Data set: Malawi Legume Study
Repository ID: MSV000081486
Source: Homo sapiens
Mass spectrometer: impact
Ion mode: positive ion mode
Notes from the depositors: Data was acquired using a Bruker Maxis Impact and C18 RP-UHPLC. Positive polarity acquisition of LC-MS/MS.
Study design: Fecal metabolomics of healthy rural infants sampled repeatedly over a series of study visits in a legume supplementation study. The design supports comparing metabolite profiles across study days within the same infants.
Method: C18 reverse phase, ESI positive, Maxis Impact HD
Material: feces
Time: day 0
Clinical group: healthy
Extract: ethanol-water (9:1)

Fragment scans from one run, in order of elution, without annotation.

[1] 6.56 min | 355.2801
mz = 355.282 RelativeIntensity = 100, mz = 331.303 RelativeIntensity = 21, mz = 279.168 RelativeIntensity = 10, mz = 324.318 RelativeIntensity = 10, mz = 131.083 RelativeIntensity = 9, mz = 233.010 RelativeIntensity = 9, mz = 314.294 RelativeIntensity = 9, mz = 151.123 RelativeIntensity = 8, mz = 222.990 RelativeIntensity = 7, mz = 196.127 RelativeIntensity = 7, mz = 99.064 RelativeIntensity = 6, mz = 338.344 RelativeIntensity = 6, mz = 95.017 RelativeIntensity = 6, mz = 323.096 RelativeIntensity = 6, mz = 337.179 RelativeIntensity = 6, mz = 232.923 RelativeIntensity = 6, mz = 328.886 RelativeIntensity = 6, mz = 339.255 RelativeIntensity = 6

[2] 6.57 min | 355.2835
mz = 355.282 RelativeIntensity = 100, mz = 265.260 RelativeIntensity = 14, mz = 331.304 RelativeIntensity = 13, mz = 255.107 RelativeIntensity = 12, mz = 131.093 RelativeIntensity = 10, mz = 208.088 RelativeIntensity = 10, mz = 353.282 RelativeIntensity = 10, mz = 333.295 RelativeIntensity = 9, mz = 121.098 RelativeIntensity = 8, mz = 204.026 RelativeIntensity = 8, mz = 337.274 RelativeIntensity = 8, mz = 338.340 RelativeIntensity = 8, mz = 95.010 RelativeIntensity = 7, mz = 97.100 RelativeIntensity = 7, mz = 284.272 RelativeIntensity = 7, mz = 218.910 RelativeIntensity = 7, mz = 265.002 RelativeIntensity = 7, mz = 336.285 RelativeIntensity = 7

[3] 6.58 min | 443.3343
mz = 443.337 RelativeIntensity = 100, mz = 311.193 RelativeIntensity = 8, mz = 397.890 RelativeIntensity = 8, mz = 203.198 RelativeIntensity = 8, mz = 182.081 RelativeIntensity = 8, mz = 183.072 RelativeIntensity = 8, mz = 152.985 RelativeIntensity = 7, mz = 193.071 RelativeIntensity = 7, mz = 245.231 RelativeIntensity = 7, mz = 417.193 RelativeIntensity = 7, mz = 425.756 RelativeIntensity = 7, mz = 149.141 RelativeIntensity = 7, mz = 236.058 RelativeIntensity = 7, mz = 300.258 RelativeIntensity = 6, mz = 352.864 RelativeIntensity = 6, mz = 311.967 RelativeIntensity = 6, mz = 441.193 RelativeIntensity = 6, mz = 173.016 RelativeIntensity = 6

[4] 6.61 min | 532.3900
mz = 532.389 RelativeIntensity = 100, mz = 529.046 RelativeIntensity = 20, mz = 367.253 RelativeIntensity = 15, mz = 217.012 RelativeIntensity = 14, mz = 260.943 RelativeIntensity = 14, mz = 160.929 RelativeIntensity = 12, mz = 164.012 RelativeIntensity = 12, mz = 341.314 RelativeIntensity = 12, mz = 193.939 RelativeIntensity = 11, mz = 203.121 RelativeIntensity = 10, mz = 507.212 RelativeIntensity = 10, mz = 393.730 RelativeIntensity = 10, mz = 526.303 RelativeIntensity = 10, mz = 529.833 RelativeIntensity = 10, mz = 529.914 RelativeIntensity = 10, mz = 142.023 RelativeIntensity = 10, mz = 337.278 RelativeIntensity = 10, mz = 89.061 RelativeIntensity = 9

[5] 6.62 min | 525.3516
mz = 525.353 RelativeIntensity = 100, mz = 341.305 RelativeIntensity = 18, mz = 509.324 RelativeIntensity = 5, mz = 86.106 RelativeIntensity = 5, mz = 339.258 RelativeIntensity = 5, mz = 362.041 RelativeIntensity = 5, mz = 522.459 RelativeIntensity = 5, mz = 265.176 RelativeIntensity = 4, mz = 367.265 RelativeIntensity = 4, mz = 455.365 RelativeIntensity = 4, mz = 199.965 RelativeIntensity = 4, mz = 324.904 RelativeIntensity = 4, mz = 342.311 RelativeIntensity = 4, mz = 465.031 RelativeIntensity = 4, mz = 179.919 RelativeIntensity = 4, mz = 368.234 RelativeIntensity = 4, mz = 429.292 RelativeIntensity = 4, mz = 184.076 RelativeIntensity = 4

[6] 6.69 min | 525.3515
mz = 525.355 RelativeIntensity = 100, mz = 341.305 RelativeIntensity = 60, mz = 327.202 RelativeIntensity = 45, mz = 353.303 RelativeIntensity = 22, mz = 509.397 RelativeIntensity = 19, mz = 177.114 RelativeIntensity = 18, mz = 421.285 RelativeIntensity = 17, mz = 508.299 RelativeIntensity = 14, mz = 354.307 RelativeIntensity = 11, mz = 488.291 RelativeIntensity = 10, mz = 98.084 RelativeIntensity = 9, mz = 242.295 RelativeIntensity = 9, mz = 88.041 RelativeIntensity = 9, mz = 342.270 RelativeIntensity = 9, mz = 417.330 RelativeIntensity = 9, mz = 466.163 RelativeIntensity = 9, mz = 287.135 RelativeIntensity = 8, mz = 339.279 RelativeIntensity = 8

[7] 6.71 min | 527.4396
mz = 327.202 RelativeIntensity = 100, mz = 525.360 RelativeIntensity = 51, mz = 525.859 RelativeIntensity = 47, mz = 341.306 RelativeIntensity = 45, mz = 89.060 RelativeIntensity = 34, mz = 353.310 RelativeIntensity = 27, mz = 527.438 RelativeIntensity = 26, mz = 88.043 RelativeIntensity = 25, mz = 509.401 RelativeIntensity = 18, mz = 421.276 RelativeIntensity = 15, mz = 525.264 RelativeIntensity = 14, mz = 177.105 RelativeIntensity = 12, mz = 239.128 RelativeIntensity = 11, mz = 184.079 RelativeIntensity = 10, mz = 339.171 RelativeIntensity = 10, mz = 100.952 RelativeIntensity = 10, mz = 413.935 RelativeIntensity = 9, mz = 200.114 RelativeIntensity = 8

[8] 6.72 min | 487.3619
mz = 487.361 RelativeIntensity = 100, mz = 313.279 RelativeIntensity = 3, mz = 300.255 RelativeIntensity = 3, mz = 298.261 RelativeIntensity = 2, mz = 301.259 RelativeIntensity = 2, mz = 175.028 RelativeIntensity = 2, mz = 299.258 RelativeIntensity = 2, mz = 247.162 RelativeIntensity = 2, mz = 387.196 RelativeIntensity = 2, mz = 422.903 RelativeIntensity = 2, mz = 482.841 RelativeIntensity = 2, mz = 311.260 RelativeIntensity = 2, mz = 97.103 RelativeIntensity = 2, mz = 226.955 RelativeIntensity = 2, mz = 366.087 RelativeIntensity = 2, mz = 303.141 RelativeIntensity = 2, mz = 305.156 RelativeIntensity = 2, mz = 178.119 RelativeIntensity = 2

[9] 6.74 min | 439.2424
mz = 239.149 RelativeIntensity = 100, mz = 393.235 RelativeIntensity = 81, mz = 337.200 RelativeIntensity = 75, mz = 266.281 RelativeIntensity = 64, mz = 338.215 RelativeIntensity = 51, mz = 127.015 RelativeIntensity = 39, mz = 421.351 RelativeIntensity = 35, mz = 382.011 RelativeIntensity = 33, mz = 240.163 RelativeIntensity = 30, mz = 355.218 RelativeIntensity = 30, mz = 418.763 RelativeIntensity = 30, mz = 209.089 RelativeIntensity = 26, mz = 153.137 RelativeIntensity = 25, mz = 315.241 RelativeIntensity = 25, mz = 155.011 RelativeIntensity = 25, mz = 368.335 RelativeIntensity = 25, mz = 287.284 RelativeIntensity = 24, mz = 89.061 RelativeIntensity = 23

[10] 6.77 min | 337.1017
mz = 337.104 RelativeIntensity = 100, mz = 80.948 RelativeIntensity = 9, mz = 310.142 RelativeIntensity = 7, mz = 332.808 RelativeIntensity = 6, mz = 227.102 RelativeIntensity = 5, mz = 325.206 RelativeIntensity = 4, mz = 312.198 RelativeIntensity = 4, mz = 248.165 RelativeIntensity = 3, mz = 333.914 RelativeIntensity = 3, mz = 313.267 RelativeIntensity = 3

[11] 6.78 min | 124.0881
mz = 124.088 RelativeIntensity = 100, mz = 119.963 RelativeIntensity = 7

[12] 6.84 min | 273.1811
mz = 273.181 RelativeIntensity = 100, mz = 248.230 RelativeIntensity = 10, mz = 129.054 RelativeIntensity = 8, mz = 232.136 RelativeIntensity = 8, mz = 231.217 RelativeIntensity = 7, mz = 104.077 RelativeIntensity = 7, mz = 247.228 RelativeIntensity = 6, mz = 173.089 RelativeIntensity = 6, mz = 161.129 RelativeIntensity = 6, mz = 103.074 RelativeIntensity = 5, mz = 230.213 RelativeIntensity = 5
